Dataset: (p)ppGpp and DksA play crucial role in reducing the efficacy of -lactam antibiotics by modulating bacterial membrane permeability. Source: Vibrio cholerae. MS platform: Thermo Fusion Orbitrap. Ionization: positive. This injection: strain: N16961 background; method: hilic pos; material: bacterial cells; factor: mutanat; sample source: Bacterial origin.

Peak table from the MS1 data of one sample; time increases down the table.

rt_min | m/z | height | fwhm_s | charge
2.95 | 143.1179 | 5.4e4 | 14 | -
2.95 | 326.1477 | 3.0e4 | 9 | -
2.95 | 96.9219 | 2.6e4 | 51 | -
2.95 | 267.1339 | 1.5e4 | 9 | -
2.95 | 378.6753 | 1.2e4 | 14 | -
2.95 | 170.8544 | 1.1e4 | 44 | -
2.95 | 903.4287 | 9.1e3 | 14 | -
2.95 | 782.8072 | 8.9e3 | 12 | -
2.95 | 922.3609 | 8.0e3 | 9 | -
2.95 | 98.0965 | 7.7e3 | 9 | -
2.95 | 115.0503 | 6.1e3 | 30 | -
2.95 | 235.1904 | 5.7e3 | 27 | -
2.95 | 497.5982 | 5.7e3 | 11 | -
2.95 | 306.7399 | 5.6e3 | 12 | -
2.95 | 123.0917 | 5.5e3 | 46 | -
2.98 | 318.2024 | 4.9e4 | 12 | 1
3.01 | 427.9495 | 6.2e4 | 9 | -
3.01 | 409.9781 | 6.1e4 | 9 | -
3.01 | 499.8846 | 6.0e4 | 9 | -
3.01 | 501.8818 | 4.5e4 | 9 | -
3.01 | 168.0655 | 4.3e4 | 9 | -
3.01 | 144.0655 | 3.7e4 | 9 | -
3.01 | 418.2184 | 3.7e4 | 7 | -
3.01 | 483.9106 | 3.6e4 | 9 | -
3.01 | 575.8143 | 3.5e4 | 9 | -
3.01 | 485.9080 | 3.2e4 | 9 | -
3.01 | 320.1453 | 3.0e4 | 9 | -
3.01 | 573.8171 | 2.5e4 | 9 | -
3.01 | 411.9755 | 2.5e4 | 9 | -
3.01 | 649.7468 | 2.0e4 | 9 | -
3.01 | 633.7731 | 1.7e4 | 7 | -
3.01 | 725.6765 | 8.9e3 | 7 | -
3.01 | 356.1581 | 8.4e3 | 9 | -
3.04 | 557.8430 | 2.5e4 | 7 | -
3.04 | 559.8404 | 2.1e4 | 9 | -
3.04 | 577.8119 | 2.0e4 | 9 | -
3.04 | 379.1976 | 1.7e4 | 19 | -
3.04 | 202.1437 | 1.4e4 | 7 | -
3.04 | 599.3764 | 8.2e3 | 7 | -
3.04 | 98.0602 | 7.7e3 | 16 | -
3.07 | 202.2165 | 5.4e4 | 9 | -
3.07 | 328.2231 | 3.0e4 | 16 | 1
3.07 | 294.1446 | 1.6e4 | 7 | -
3.07 | 162.0583 | 1.5e4 | 9 | -
3.07 | 397.1834 | 1.4e4 | 11 | -
3.07 | 781.6376 | 7.1e3 | 7 | -
3.07 | 81.0449 | 6.7e3 | 75 | -
3.10 | 359.2289 | 8.6e4 | 9 | 1
3.10 | 377.1456 | 6.1e4 | 23 | 1
3.10 | 392.2180 | 5.4e4 | 11 | 1
3.10 | 298.1146 | 2.6e4 | 21 | -
3.10 | 113.0477 | 2.0e4 | 14 | -
3.10 | 336.0704 | 1.4e4 | 19 | -
3.10 | 127.0727 | 1.4e4 | 12 | -
3.10 | 318.1911 | 1.1e4 | 56 | -
3.10 | 75.0999 | 9.0e3 | 173 | -
3.10 | 430.1738 | 8.3e3 | 7 | -
3.10 | 365.7072 | 8.3e3 | 34 | -
3.10 | 685.2036 | 7.1e3 | 155 | -
3.10 | 124.0870 | 6.5e3 | 28 | -
3.13 | 441.3325 | 4.8e4 | 11 | 1
3.13 | 288.2533 | 4.7e4 | 9 | -
3.13 | 224.0908 | 1.6e4 | 11 | -
3.13 | 433.2655 | 1.2e4 | 9 | -
3.13 | 170.1036 | 1.1e4 | 11 | -
3.13 | 187.9623 | 9.7e3 | 11 | -
3.13 | 324.7112 | 8.3e3 | 16 | -
3.16 | 234.9171 | 3.9e4 | 26 | -
3.16 | 304.1867 | 3.3e4 | 9 | -
3.16 | 389.2395 | 3.0e4 | 7 | -
3.16 | 231.1703 | 2.4e4 | 9 | -
3.16 | 95.0241 | 1.6e4 | 32 | -
3.16 | 236.9153 | 8.6e3 | 30 | -
3.16 | 236.1572 | 8.4e3 | 7 | -
3.16 | 171.0279 | 7.8e3 | 14 | -
3.16 | 771.8606 | 7.2e3 | 14 | -
3.16 | 199.1693 | 7.1e3 | 16 | -
3.16 | 261.0497 | 5.4e3 | 9 | -
3.19 | 130.1591 | 5.8e4 | 9 | -
3.19 | 134.0325 | 3.7e4 | 16 | -
3.19 | 290.1711 | 3.7e4 | 5 | -
3.19 | 364.1867 | 2.7e4 | 9 | -
3.19 | 152.0046 | 1.4e4 | 14 | -
3.19 | 260.1856 | 1.1e4 | 27 | -
3.19 | 399.2601 | 8.8e3 | 11 | -
3.19 | 291.7748 | 6.1e3 | 14 | -
3.22 | 244.2271 | 6.0e4 | 5 | -
3.22 | 339.1411 | 3.7e4 | 11 | -
3.22 | 274.1760 | 1.6e4 | 9 | -
3.22 | 273.8031 | 1.1e4 | 16 | -
3.22 | 358.2072 | 1.0e4 | 7 | -
3.22 | 220.9016 | 7.7e3 | 27 | -
3.22 | 215.8447 | 7.7e3 | 16 | -
3.22 | 823.7051 | 7.2e3 | 14 | -
3.22 | 165.1135 | 6.9e3 | 14 | -
3.22 | 834.6486 | 6.8e3 | 18 | -
3.22 | 290.2690 | 6.7e3 | 16 | -
3.22 | 284.2948 | 6.2e3 | 42 | -
3.22 | 876.5077 | 5.9e3 | 12 | -
3.22 | 94.9297 | 5.7e3 | 16 | -
3.25 | 260.7608 | 6.7e4 | 21 | -
3.25 | 259.1037 | 5.4e4 | 16 | -
3.25 | 200.1646 | 2.2e4 | 5 | -
3.25 | 211.1076 | 1.3e4 | 14 | -
3.25 | 452.6077 | 1.2e4 | 19 | -
3.25 | 354.2851 | 1.2e4 | 275 | -
3.25 | 439.6395 | 1.1e4 | 12 | -
3.25 | 437.6422 | 1.1e4 | 34 | -
3.25 | 847.5928 | 1.1e4 | 35 | -
3.25 | 495.6009 | 9.8e3 | 27 | -
3.25 | 302.2325 | 9.5e3 | 16 | -
3.25 | 266.0538 | 9.2e3 | 16 | -
3.25 | 271.8058 | 8.6e3 | 34 | -
3.25 | 275.0987 | 8.5e3 | 14 | -
3.25 | 419.6710 | 8.3e3 | 12 | -
3.25 | 511.5748 | 7.8e3 | 16 | -
3.25 | 423.6655 | 7.5e3 | 7 | -
3.25 | 868.5222 | 7.4e3 | 18 | -
3.25 | 839.6042 | 6.8e3 | 14 | -
3.25 | 865.5638 | 6.6e3 | 12 | -
3.25 | 889.4514 | 5.8e3 | 12 | -
3.25 | 490.5479 | 5.5e3 | 12 | -
3.25 | 141.9129 | 5.3e3 | 9 | -
3.28 | 74.0602 | 5.2e4 | 11 | -
3.28 | 334.6933 | 4.5e4 | 21 | -
3.28 | 244.7869 | 3.3e4 | 21 | -
3.28 | 139.9147 | 3.2e4 | 21 | -
3.28 | 410.6232 | 3.1e4 | 19 | -
3.28 | 318.7194 | 2.8e4 | 21 | -
3.28 | 322.7139 | 2.5e4 | 19 | -
3.28 | 287.7798 | 2.5e4 | 21 | -
3.28 | 396.6465 | 2.4e4 | 19 | -
3.28 | 486.5531 | 2.4e4 | 19 | -
3.28 | 116.8910 | 2.2e4 | 51 | -
3.28 | 363.7097 | 1.8e4 | 19 | -
3.28 | 361.7123 | 1.7e4 | 18 | -
3.28 | 392.6520 | 1.6e4 | 19 | -
3.28 | 408.6259 | 1.4e4 | 19 | -
3.28 | 454.6051 | 1.1e4 | 37 | -
3.28 | 901.4315 | 1.1e4 | 16 | -
3.28 | 546.5090 | 1.0e4 | 35 | -
3.28 | 98.9190 | 1.0e4 | 46 | -
3.28 | 421.6683 | 9.3e3 | 32 | -
3.28 | 380.6724 | 8.6e3 | 18 | -
3.28 | 528.5375 | 8.6e3 | 16 | -
3.28 | 558.4880 | 8.4e3 | 12 | -
3.28 | 884.4964 | 7.9e3 | 16 | -
3.28 | 266.7530 | 7.5e3 | 18 | -
3.28 | 497.5980 | 7.0e3 | 16 | -
3.28 | 513.5722 | 6.9e3 | 16 | -
3.28 | 562.4828 | 6.4e3 | 18 | -
3.28 | 922.3600 | 6.1e3 | 11 | -
3.28 | 159.1128 | 6.0e3 | 21 | -
3.28 | 456.6023 | 5.6e3 | 16 | -
3.28 | 620.4414 | 5.6e3 | 14 | -
3.28 | 846.5564 | 5.4e3 | 14 | -
3.31 | 338.6879 | 4.4e4 | 21 | -
3.31 | 394.6492 | 2.8e4 | 21 | -
3.31 | 412.6205 | 2.7e4 | 19 | -
3.31 | 289.7771 | 2.2e4 | 19 | -
3.31 | 213.8472 | 2.0e4 | 21 | -
3.31 | 150.1125 | 1.7e4 | 55 | -
3.31 | 228.0978 | 1.5e4 | 18 | -
3.31 | 347.7356 | 1.3e4 | 23 | -
3.31 | 544.5117 | 1.3e4 | 35 | -
3.31 | 345.7384 | 1.2e4 | 16 | -
3.31 | 288.1190 | 1.1e4 | 18 | -
3.31 | 542.5144 | 1.1e4 | 35 | -
3.31 | 862.5307 | 1.1e4 | 18 | -
3.31 | 560.4857 | 1.1e4 | 34 | -
3.31 | 446.2607 | 1.0e4 | 14 | -
3.31 | 334.1972 | 8.4e3 | 12 | -
3.31 | 908.3835 | 8.2e3 | 14 | -
3.31 | 910.3808 | 7.8e3 | 7 | -
3.31 | 349.7331 | 7.6e3 | 18 | -
3.31 | 276.2534 | 7.5e3 | 108 | -
3.31 | 883.4597 | 7.5e3 | 14 | -
3.31 | 302.7456 | 7.5e3 | 16 | -
3.31 | 927.3156 | 7.2e3 | 14 | -
3.31 | 156.9840 | 7.1e3 | 12 | -
3.31 | 205.0859 | 6.6e3 | 28 | -
3.31 | 474.5739 | 6.4e3 | 16 | -
3.31 | 871.4804 | 6.0e3 | 14 | -
3.31 | 283.2244 | 5.9e3 | 18 | -
3.34 | 383.1692 | 5.7e3 | 16 | -
3.37 | 345.2132 | 3.2e4 | 19 | -
3.37 | 380.1312 | 2.6e4 | 9 | -
3.37 | 604.7712 | 2.2e4 | 9 | -
3.37 | 532.8362 | 2.0e4 | 7 | -
3.37 | 216.0978 | 1.6e4 | 19 | -
3.37 | 606.7689 | 1.6e4 | 5 | -
3.37 | 116.0165 | 9.3e3 | 69 | -
3.37 | 318.2023 | 8.5e3 | 11 | -
3.37 | 611.1848 | 5.5e3 | 48 | -
3.40 | 418.9323 | 7.9e4 | 9 | 1
3.40 | 246.2427 | 7.0e4 | 9 | 1
3.40 | 102.0914 | 6.5e4 | 48 | -
3.40 | 530.8388 | 4.1e4 | 7 | -
3.40 | 528.8414 | 3.3e4 | 7 | -
3.40 | 359.2288 | 3.2e4 | 11 | -
